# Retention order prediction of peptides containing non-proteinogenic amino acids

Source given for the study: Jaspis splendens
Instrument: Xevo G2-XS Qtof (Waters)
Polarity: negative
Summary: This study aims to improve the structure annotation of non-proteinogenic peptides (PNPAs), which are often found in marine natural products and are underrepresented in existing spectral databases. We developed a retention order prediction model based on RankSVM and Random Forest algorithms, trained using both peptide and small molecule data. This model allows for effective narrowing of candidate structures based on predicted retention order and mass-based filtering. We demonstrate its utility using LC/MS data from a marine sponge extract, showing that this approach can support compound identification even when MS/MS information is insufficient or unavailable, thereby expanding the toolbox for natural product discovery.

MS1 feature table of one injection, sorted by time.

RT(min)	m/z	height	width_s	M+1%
8.59	485.294	3.4e2	1	-
8.59	325.181	3.1e2	1	-
8.60	828.510	2.7e2	1	-
8.60	195.807	4.7e2	1	-
8.61	503.333	3.3e2	2	-
8.61	229.183	2.7e2	1	-
8.61	195.818	4.0e2	1	-
8.61	503.356	2.8e2	1	-
8.62	485.287	3.4e2	2	-
8.62	827.509	3.5e2	1	-
8.63	827.479	6.4e2	1	-
8.63	197.808	6.5e2	2	-
8.63	195.817	6.0e2	2	-
8.63	227.167	2.8e2	1	-
8.63	504.339	3.0e2	1	-
8.65	100.935	4.7e2	1	-
8.66	195.807	3.9e2	1	-
8.66	116.938	3.1e2	1	-
8.67	197.811	6.5e2	1	-
8.67	827.489	3.1e2	1	-
8.67	827.502	3.3e2	1	-
8.67	485.282	3.8e2	3	50
8.67	485.291	2.8e2	1	-
8.69	325.192	2.8e2	1	-
8.69	828.498	2.7e2	1	-
8.70	100.932	3.4e2	3	-
8.70	195.812	6.4e2	3	-
8.70	485.291	3.1e2	1	-
8.72	199.807	4.8e2	1	-
8.72	827.480	3.8e2	1	-
8.72	243.198	2.6e2	1	-
8.73	827.496	2.7e2	3	-
8.73	100.934	4.6e2	3	-
8.73	485.286	4.2e2	4	23
8.73	195.807	3.5e2	1	-
8.74	325.186	3.3e2	1	-
8.75	325.183	3.1e2	1	-
8.76	485.278	3.5e2	1	-
8.77	100.938	3.0e2	1	-
8.77	485.296	2.9e2	1	-
8.77	197.810	6.2e2	1	-
8.77	241.188	4.0e2	1	-
8.78	325.183	3.3e2	1	-
8.78	100.934	4.8e2	1	-
8.79	486.288	2.6e2	1	-
8.79	199.808	3.3e2	1	-
8.79	197.816	2.9e2	2	-
8.80	117.928	3.4e2	0	-
8.81	199.803	3.1e2	2	-
8.81	199.807	2.8e2	1	-
8.86	325.186	3.4e2	3	-
8.87	485.286	5.0e2	1	20
8.87	325.193	3.1e2	1	-
8.87	199.805	3.4e2	4	-
8.87	100.933	4.5e2	2	-
8.87	227.166	2.6e2	3	-
8.89	243.200	3.0e2	1	-
8.89	485.287	3.4e2	1	-
8.90	339.200	2.9e2	1	-
8.90	100.935	4.6e2	2	-
8.90	485.281	5.1e2	0	-
8.91	325.186	3.4e2	1	-
8.92	199.813	4.0e2	1	-
8.93	195.813	4.8e2	2	-
8.93	241.183	3.1e2	1	-
8.93	197.803	2.8e2	1	-
8.95	100.937	3.3e2	1	-
8.95	485.282	2.9e2	1	-
8.95	325.182	3.3e2	1	-
8.96	485.276	2.9e2	0	-
8.97	100.933	4.7e2	2	-
8.98	486.291	2.8e2	0	-
8.98	197.805	3.2e2	1	-
8.99	325.184	2.9e2	2	-
8.99	339.196	2.9e2	1	-
8.99	199.806	4.5e2	1	-
9.00	485.283	5.9e2	1	-
9.00	311.175	2.7e2	1	-
9.01	195.817	2.9e2	1	-
9.03	197.811	6.3e2	1	-
9.03	199.806	3.0e2	2	-
9.03	339.203	3.2e2	1	-
9.04	485.279	2.8e2	1	-
9.05	311.174	3.0e2	1	-
9.05	197.807	5.9e2	2	-
9.05	485.300	3.7e2	1	-
9.06	197.815	5.2e2	1	-
9.07	199.805	3.6e2	1	-
9.07	266.125	4.7e2	1	-
9.08	102.933	4.0e2	1	-
9.08	117.928	2.9e2	1	-
9.08	231.934	3.1e2	0	-
9.09	100.933	5.3e2	2	-
9.09	117.931	2.9e2	1	-
9.10	325.185	4.6e2	3	-
9.11	485.283	3.6e2	1	-
9.11	311.167	2.7e2	1	-
9.11	197.803	3.1e2	1	-
9.12	485.275	2.7e2	1	-
9.12	197.809	5.5e2	1	-
9.12	116.940	3.3e2	1	-
9.12	117.929	4.2e2	1	-
9.12	199.808	4.4e2	1	-
9.13	389.987	5.7e2	2	-
9.13	391.987	4.6e2	1	-
9.14	237.092	3.6e2	1	-
9.14	117.928	2.8e2	0	-
9.14	392.004	3.0e2	2	-
9.14	267.103	4.8e2	0	-
9.14	485.287	4.5e2	2	-
9.14	301.044	3.1e2	1	-
9.15	311.171	3.1e2	3	-
9.15	390.998	3.4e2	1	-
9.16	199.808	2.9e2	1	-
9.16	239.105	2.8e2	1	-
9.16	486.284	2.7e2	2	-
9.16	134.898	3.8e2	0	-
9.16	365.067	3.0e2	1	-
9.16	237.094	2.7e2	1	-
9.17	367.047	4.4e2	1	-
9.17	238.100	4.2e2	1	-
9.17	117.928	3.0e2	2	-
9.18	268.134	3.0e2	2	-
9.18	485.282	3.8e2	5	-
9.19	238.102	3.4e2	1	-
9.19	348.049	2.9e2	1	-
9.19	136.894	2.7e2	0	-
9.19	367.054	5.3e2	1	-
9.19	365.050	3.8e2	2	-
9.19	584.162	3.5e2	1	-
9.20	268.129	3.2e2	1	-
9.20	391.982	6.4e2	1	-
9.20	237.094	4.1e2	2	-
9.20	392.995	2.7e2	1	-
9.21	406.057	2.8e2	1	-
9.21	406.049	3.0e2	2	-
9.21	325.184	3.5e2	1	-
9.22	325.191	2.9e2	1	-
9.22	197.815	5.0e2	1	-
9.23	238.102	4.0e2	1	-
9.24	367.055	4.5e2	2	-
9.24	311.172	3.7e2	1	-
9.24	117.933	4.1e2	1	-
9.24	134.894	3.4e2	1	-
9.24	485.292	3.6e2	1	-
9.24	390.995	3.2e2	1	-
9.24	301.112	2.8e2	1	-
9.25	195.813	6.5e2	4	-
9.25	197.814	6.0e2	1	-
9.26	485.282	4.4e2	1	-
9.26	279.102	2.7e2	1	-
9.26	325.188	3.4e2	2	-
9.26	339.198	2.8e2	2	-
9.26	584.165	4.3e2	1	-
9.27	367.048	5.3e2	1	-
9.27	390.988	3.1e2	2	-
9.27	195.817	3.7e2	2	-
9.28	237.092	4.5e2	2	-
9.28	117.930	2.9e2	1	-
9.28	136.893	3.3e2	1	-
9.28	197.808	6.5e2	1	-
9.28	325.186	5.6e2	1	-
9.28	365.058	4.0e2	2	18
9.28	406.052	3.9e2	2	-
9.28	279.102	2.7e2	2	-
9.29	367.054	6.1e2	2	20
9.29	238.101	5.5e2	1	-
9.29	268.130	3.1e2	1	-
9.29	199.811	2.9e2	1	-
9.30	238.097	4.6e2	1	-
9.30	811.470	4.0e2	1	-
9.30	620.152	2.7e2	2	-
9.30	369.047	2.7e2	1	-
9.30	485.286	4.2e2	2	-
9.30	584.164	3.7e2	1	-
9.31	367.050	6.0e2	2	-
9.31	231.931	2.7e2	1	-
9.31	588.399	2.9e2	1	-
9.31	267.100	6.1e2	2	27
9.31	237.094	3.2e2	1	-
9.32	197.807	6.2e2	2	-
9.32	584.166	3.6e2	1	-
9.32	809.474	5.3e2	3	-
9.32	811.477	6.4e2	1	-
9.32	311.166	3.1e2	2	-
9.32	195.812	6.5e2	2	-
9.32	325.187	5.0e2	2	-
9.32	1031.621	4.8e2	2	-
9.32	1033.626	2.9e2	0	-
9.33	365.056	3.0e2	1	-
9.33	195.809	3.3e2	1	-
9.33	810.474	2.9e2	2	-
9.33	102.932	2.9e2	2	-
9.34	267.104	5.2e2	1	-
9.34	1032.622	3.0e2	2	-
9.35	325.186	3.6e2	2	-
9.35	311.169	3.3e2	3	-
9.37	765.493	5.7e2	3	-
9.37	187.939	2.8e2	2	-
9.38	801.462	6.2e2	3	-
